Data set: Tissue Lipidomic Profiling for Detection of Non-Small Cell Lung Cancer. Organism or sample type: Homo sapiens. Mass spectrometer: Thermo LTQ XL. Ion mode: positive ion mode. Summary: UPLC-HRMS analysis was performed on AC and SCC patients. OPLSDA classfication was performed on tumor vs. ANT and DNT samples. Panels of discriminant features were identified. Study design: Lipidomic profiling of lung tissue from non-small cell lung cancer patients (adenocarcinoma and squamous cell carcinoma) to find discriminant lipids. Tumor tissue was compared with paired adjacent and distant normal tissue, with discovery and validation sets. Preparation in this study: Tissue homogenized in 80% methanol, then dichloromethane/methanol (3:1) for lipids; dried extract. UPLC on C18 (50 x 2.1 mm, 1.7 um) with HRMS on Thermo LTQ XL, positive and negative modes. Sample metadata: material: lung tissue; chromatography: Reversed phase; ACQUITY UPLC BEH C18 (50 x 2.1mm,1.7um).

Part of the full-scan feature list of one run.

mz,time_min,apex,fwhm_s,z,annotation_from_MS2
437.231,0.47,7.5e6,7,-,
216.920,0.47,6.1e6,13,-,
104.106,0.49,3.7e8,13,1,
221.184,0.49,3.1e7,9,-,
365.153,0.49,3.0e7,11,-,
159.026,0.49,2.8e7,11,-,
140.067,0.49,2.8e7,14,-,
305.154,0.49,2.4e7,11,1,
169.984,0.49,2.2e7,13,-,
409.179,0.49,2.2e7,7,-,
349.179,0.49,1.9e7,9,-,
321.127,0.49,1.8e7,11,-,
453.205,0.49,1.3e7,11,-,
162.147,0.49,1.3e7,11,-,
393.205,0.49,1.2e7,9,-,
291.067,0.49,1.2e7,14,-,
232.894,0.49,5.7e6,11,-,
136.047,0.49,5.0e6,11,-,
206.115,0.49,4.9e6,13,-,
175.000,0.53,2.0e7,9,-,
217.102,0.53,1.5e7,9,-,
307.040,0.53,1.4e7,13,-,
191.038,0.53,1.3e7,13,-,
176.064,0.53,1.2e7,11,-,
277.102,0.53,1.1e7,12,-,
207.147,0.53,7.2e6,29,-,
214.004,0.53,6.6e6,11,-,
233.076,0.53,5.9e6,15,-,
174.037,0.53,5.7e6,9,-,
162.048,0.53,5.2e6,9,-,
156.040,0.56,3.2e7,13,-,
135.001,0.56,2.8e7,11,-,
116.070,0.56,2.5e7,29,-,
275.208,0.56,2.4e7,16,1,
185.958,0.56,1.1e7,11,-,
257.159,0.56,7.8e6,10,-,
210.048,0.56,6.9e6,12,-,
233.162,0.56,5.7e6,14,-,
150.975,0.56,5.7e6,12,-,
235.178,0.59,4.5e7,16,1,
123.054,0.59,4.5e7,15,1,
132.100,0.59,4.4e7,11,1,
409.157,0.59,1.7e7,11,1,
120.080,0.59,1.2e7,20,-,
479.353,0.59,7.1e6,11,-,
246.240,0.59,6.3e6,17,-,
425.131,0.62,5.6e7,13,1,
137.044,0.62,5.3e7,18,-,
340.278,0.62,3.9e7,13,1,
118.085,0.62,3.0e7,22,-,
384.303,0.62,2.6e7,13,1,
137.069,0.62,1.3e7,18,-,
148.059,0.62,9.4e6,21,-,
152.055,0.62,7.3e6,22,-,
192.022,0.62,7.3e6,16,-,
207.012,0.62,5.5e6,16,-,
453.162,0.66,9.2e7,13,1,
437.188,0.66,2.9e7,11,1,
175.117,0.66,2.5e7,33,-,
387.175,0.66,2.2e7,13,1,
166.084,0.66,1.9e7,16,-,
432.233,0.66,1.4e7,15,1,
356.251,0.66,1.2e7,11,-,
428.329,0.66,1.1e7,11,-,
400.277,0.66,8.7e6,11,-,
126.021,0.66,8.7e6,13,-,
206.053,0.66,8.5e6,25,-,
130.085,0.66,8.4e6,19,-,
404.201,0.66,7.5e6,11,-,
150.057,0.66,5.4e6,23,-,
393.281,0.66,5.0e6,13,-,
274.271,0.68,4.8e8,13,1,
318.296,0.68,1.2e8,11,1,
415.206,0.68,4.8e7,13,1,
362.322,0.68,3.2e7,13,1,
230.245,0.68,2.5e7,13,1,
304.296,0.68,2.0e7,11,-,
192.136,0.68,8.6e6,11,-,
398.236,0.68,7.9e6,11,-,
158.152,0.68,7.3e6,9,-,
406.347,0.68,6.6e6,7,-,
414.210,0.68,5.5e6,13,-,
147.111,0.71,1.0e7,25,-,
353.204,0.71,9.4e6,9,-,
368.309,0.71,5.6e6,10,-,
254.245,0.71,4.6e6,11,-,
346.328,0.75,2.5e7,11,1,
272.255,0.75,1.1e7,15,-,
188.174,0.75,8.3e6,24,-,N1-Acetylspermidine; C9H21N3O [M+H]+
337.230,0.75,6.4e6,17,-,
390.353,0.75,6.3e6,12,-,
302.302,0.78,6.8e7,12,1,
184.071,0.78,4.2e7,30,-,
296.254,0.78,2.8e7,21,1,
372.307,0.78,2.7e7,10,1,
318.237,0.78,2.6e7,14,1,
334.210,0.78,2.1e7,12,1,
149.022,0.78,8.0e6,8,-,
370.291,0.78,7.7e6,20,-,
278.245,0.78,5.8e6,12,-,
509.282,0.78,5.6e6,8,-,
396.306,0.78,4.9e6,10,-,
416.332,0.81,9.7e6,10,-,
526.286,0.81,5.3e6,17,-,
544.334,0.85,3.7e7,12,1,
398.322,0.85,2.3e7,14,1,
368.421,0.85,9.8e6,10,-,
468.304,0.85,8.4e6,8,-,
284.291,0.85,8.3e6,18,-,
190.124,0.85,5.7e6,16,-,
520.334,0.88,7.2e7,12,1,
424.338,0.88,3.4e7,12,1,
320.252,0.88,2.2e7,18,-,
112.086,0.88,2.1e7,28,-,
494.319,0.88,1.7e7,12,-,
298.271,0.88,1.6e7,12,-,
502.287,0.88,1.6e7,10,1,
280.260,0.88,1.6e7,18,-,
336.226,0.88,1.5e7,18,-,
442.348,0.88,1.3e7,12,1,
542.316,0.88,9.2e6,10,-,
448.337,0.88,7.9e6,14,-,
558.290,0.88,7.3e6,8,-,
156.075,0.88,4.8e6,55,-,
298.343,0.92,6.3e7,10,-,
282.276,0.92,5.0e7,14,1,
374.359,0.92,2.3e7,10,-,
284.328,0.92,1.8e7,10,-,
482.318,0.92,7.5e6,12,-,
342.369,0.92,5.0e6,10,-,
300.286,0.95,7.6e7,16,1,
330.333,0.95,6.6e7,12,1,
400.373,0.95,1.2e7,10,-,
313.270,0.95,7.8e6,14,-,
524.293,0.95,5.5e6,8,-,
555.287,0.95,4.7e6,16,-,
400.338,0.98,2.9e8,12,1,
356.348,0.98,3.6e7,12,1,
485.282,0.98,1.2e7,12,-,
339.286,0.98,8.7e6,14,-,
467.271,0.98,8.3e6,10,-,
546.349,0.98,7.8e6,10,-,
342.332,0.98,7.5e6,8,-,
493.287,0.98,7.3e6,12,-,
450.353,0.98,5.4e6,14,-,
531.267,0.98,4.9e6,22,-,
426.353,1.02,1.0e8,12,1,
502.310,1.02,6.3e6,8,-,
496.334,1.05,7.9e8,12,1,
518.315,1.05,5.6e7,10,1,
534.289,1.05,4.3e7,8,1,
444.363,1.05,1.6e7,12,1,
572.364,1.05,6.2e6,8,-,
522.349,1.09,1.6e8,10,1,
452.368,1.09,2.0e7,12,1,
454.288,1.12,7.0e7,12,1,
414.353,1.12,1.0e7,12,-,
480.303,1.15,6.1e7,14,1,
548.365,1.15,1.5e7,10,-,
352.317,1.15,6.4e6,22,-,
286.307,1.15,4.7e6,28,-,
480.340,1.19,2.2e7,12,1,
583.318,1.22,2.8e7,12,1,
601.329,1.22,2.3e7,12,1,
402.390,1.22,8.3e6,12,1,
336.124,1.22,7.0e6,16,-,
326.375,1.25,1.1e8,12,1,
280.261,1.25,8.0e7,12,1,
438.294,1.25,7.5e7,14,1,
358.364,1.25,4.0e7,12,1,
526.309,1.25,3.4e7,16,1,
482.356,1.25,3.2e7,12,1,
510.350,1.25,1.9e7,16,1,
312.359,1.25,1.4e7,10,-,
263.234,1.25,1.1e7,12,-,
341.302,1.25,9.4e6,35,-,
559.514,1.25,6.0e6,10,-,
464.309,1.29,2.5e7,14,1,
508.371,1.29,1.8e7,12,1,
428.369,1.32,1.8e8,14,1,
468.304,1.32,7.1e6,12,-,
454.384,1.36,4.1e7,16,1,
408.289,1.36,8.4e6,18,-,
513.314,1.36,6.7e6,12,-,
354.333,1.39,5.8e6,18,-,
530.400,1.39,5.0e6,10,-,
256.261,1.42,7.1e7,10,1,
524.365,1.46,5.8e8,14,1,
480.399,1.46,1.9e7,10,1,
452.309,1.46,8.2e6,18,-,
1047.722,1.49,3.4e7,10,1,
546.347,1.49,8.5e6,14,-,
328.317,1.49,7.5e6,18,-,
472.394,1.49,5.3e6,14,-,
1005.675,1.53,1.3e7,12,1,
550.380,1.53,8.1e6,14,-,
282.276,1.56,5.0e8,14,1,
563.545,1.56,5.4e7,14,1,
265.249,1.56,1.2e7,14,-,
482.319,1.59,2.8e8,16,1,
